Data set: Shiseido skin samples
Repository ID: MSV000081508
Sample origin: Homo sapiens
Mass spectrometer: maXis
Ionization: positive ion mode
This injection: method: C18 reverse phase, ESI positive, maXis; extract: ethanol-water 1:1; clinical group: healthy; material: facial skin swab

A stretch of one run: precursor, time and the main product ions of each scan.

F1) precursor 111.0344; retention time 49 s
VS [over 70%]: m/z 88.023
S [30 to 70%]: m/z 109.042 97.029 88.949

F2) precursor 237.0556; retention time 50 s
VS [over 70%]: m/z 219.054
S [30 to 70%]: m/z 209.068
M [10 to 30%]: m/z 219.204 209.122 190.043 172.112 151.029 117.077
W [up to 10%]: m/z 191.023 173.054 133.012

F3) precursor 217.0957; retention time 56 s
VS [over 70%]: m/z 157.082
M [10 to 30%]: m/z 198.963 197.914 195.036 194.007 186.918 183.115 153.048 97.987
W [up to 10%]: m/z 198.105

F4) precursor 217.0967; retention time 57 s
VS [over 70%]: m/z 157.085
S [30 to 70%]: m/z 209.079 198.959 191.055 158.088
M [10 to 30%]: m/z 183.054 174.971 147.990 125.986

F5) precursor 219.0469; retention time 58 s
VS [over 70%]: m/z 219.050 217.104 207.056 189.040 165.043 133.015
S [30 to 70%]: m/z 209.065 194.939 191.058 171.031 166.959 136.927

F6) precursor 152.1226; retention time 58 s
VS [over 70%]: m/z 135.102
M [10 to 30%]: m/z 143.098 117.087
W [up to 10%]: m/z 133.924 100.958

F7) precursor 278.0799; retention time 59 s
VS [over 70%]: m/z 237.065
S [30 to 70%]: m/z 231.951
M [10 to 30%]: m/z 274.058 258.929 254.960 241.922 238.022 236.005 235.958 230.924 219.066 192.066 164.918 116.067
W [up to 10%]: m/z 276.135 275.798 261.086 177.157

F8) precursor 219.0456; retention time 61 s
VS [over 70%]: m/z 209.070
S [30 to 70%]: m/z 203.072 189.036
M [10 to 30%]: m/z 200.921 177.931 97.005

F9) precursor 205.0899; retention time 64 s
VS [over 70%]: m/z 188.069
M [10 to 30%]: m/z 189.070 187.094 185.972 162.082 146.058
W [up to 10%]: m/z 188.020 185.930 181.013 169.066 163.938 160.107 159.085 158.163 124.082 118.064 114.055 84.040

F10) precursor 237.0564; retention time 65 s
VS [over 70%]: m/z 219.054
S [30 to 70%]: m/z 209.069
M [10 to 30%]: m/z 230.119 215.932 214.930 204.952 194.941 191.066 189.108 189.046 166.974
W [up to 10%]: m/z 224.274 172.038

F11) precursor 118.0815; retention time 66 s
VS [over 70%]: m/z 118.085
M [10 to 30%]: m/z 102.055
W [up to 10%]: m/z 107.057

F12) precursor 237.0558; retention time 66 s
VS [over 70%]: m/z 219.057
S [30 to 70%]: m/z 209.075 207.057 193.001 171.032
M [10 to 30%]: m/z 220.093 219.112 218.931
W [up to 10%]: m/z 188.870

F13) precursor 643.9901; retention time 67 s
VS [over 70%]: m/z 634.042 530.789
S [30 to 70%]: m/z 531.773 525.793 472.946 454.982
M [10 to 30%]: m/z 620.767 580.752 228.907 162.899

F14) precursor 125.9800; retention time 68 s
VS [over 70%]: m/z 97.003
S [30 to 70%]: m/z 108.985 99.001 88.952
M [10 to 30%]: m/z 110.968 108.951 99.117

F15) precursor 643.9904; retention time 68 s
VS [over 70%]: m/z 562.788 509.711 481.824 265.879
S [30 to 70%]: m/z 625.694 514.833 498.813 436.846 390.744

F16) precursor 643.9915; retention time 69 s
VS [over 70%]: m/z 445.345 384.322
S [30 to 70%]: m/z 507.730 484.821 481.726 480.782 462.357 299.038
M [10 to 30%]: m/z 545.336 487.059 485.324 485.168 485.132 310.838 255.151

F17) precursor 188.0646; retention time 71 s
VS [over 70%]: m/z 170.959 162.000 146.062
S [30 to 70%]: m/z 177.977 147.061

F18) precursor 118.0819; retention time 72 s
VS [over 70%]: m/z 118.087
W [up to 10%]: m/z 118.508 118.471

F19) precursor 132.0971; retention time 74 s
VS [over 70%]: m/z 86.097
S [30 to 70%]: m/z 115.072

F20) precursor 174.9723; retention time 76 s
VS [over 70%]: m/z 158.000 157.960 142.033

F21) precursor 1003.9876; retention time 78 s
VS [over 70%]: m/z 943.994
S [30 to 70%]: m/z 944.987
M [10 to 30%]: m/z 904.964 820.300 801.573 675.097
W [up to 10%]: m/z 948.778 946.015 944.478 848.800 833.610 826.839 807.229 729.816 385.039 331.798 270.164 267.011

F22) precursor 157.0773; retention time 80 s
VS [over 70%]: m/z 142.983
S [30 to 70%]: m/z 134.011 133.977
M [10 to 30%]: m/z 132.971 125.007

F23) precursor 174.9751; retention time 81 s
VS [over 70%]: m/z 174.978
S [30 to 70%]: m/z 156.970 156.951 136.072 116.974
M [10 to 30%]: m/z 158.972 124.999

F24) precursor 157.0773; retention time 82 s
VS [over 70%]: m/z 157.080
M [10 to 30%]: m/z 136.002 133.975 115.968 106.959
W [up to 10%]: m/z 120.978

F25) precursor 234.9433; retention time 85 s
VS [over 70%]: m/z 219.053 209.069 206.072 178.082
S [30 to 70%]: m/z 200.237 198.035 188.055
M [10 to 30%]: m/z 198.922 84.908

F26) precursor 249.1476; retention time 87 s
VS [over 70%]: m/z 136.073
S [30 to 70%]: m/z 221.924
M [10 to 30%]: m/z 239.935 232.925 231.061 212.919 210.997 181.914 167.077 133.085 114.090
W [up to 10%]: m/z 198.804

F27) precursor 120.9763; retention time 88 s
VS [over 70%]: m/z 84.959
S [30 to 70%]: m/z 102.969
M [10 to 30%]: m/z 103.975 102.992 102.016
W [up to 10%]: m/z 92.961 83.086

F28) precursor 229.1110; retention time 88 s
VS [over 70%]: m/z 183.113
S [30 to 70%]: m/z 211.108 183.079 116.071
M [10 to 30%]: m/z 211.004 114.093

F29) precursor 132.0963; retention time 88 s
VS [over 70%]: m/z 86.095
S [30 to 70%]: m/z 113.971 109.025 87.096

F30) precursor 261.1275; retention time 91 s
VS [over 70%]: m/z 261.130
M [10 to 30%]: m/z 244.238 237.062 235.072 184.930 132.100
W [up to 10%]: m/z 239.020 162.940
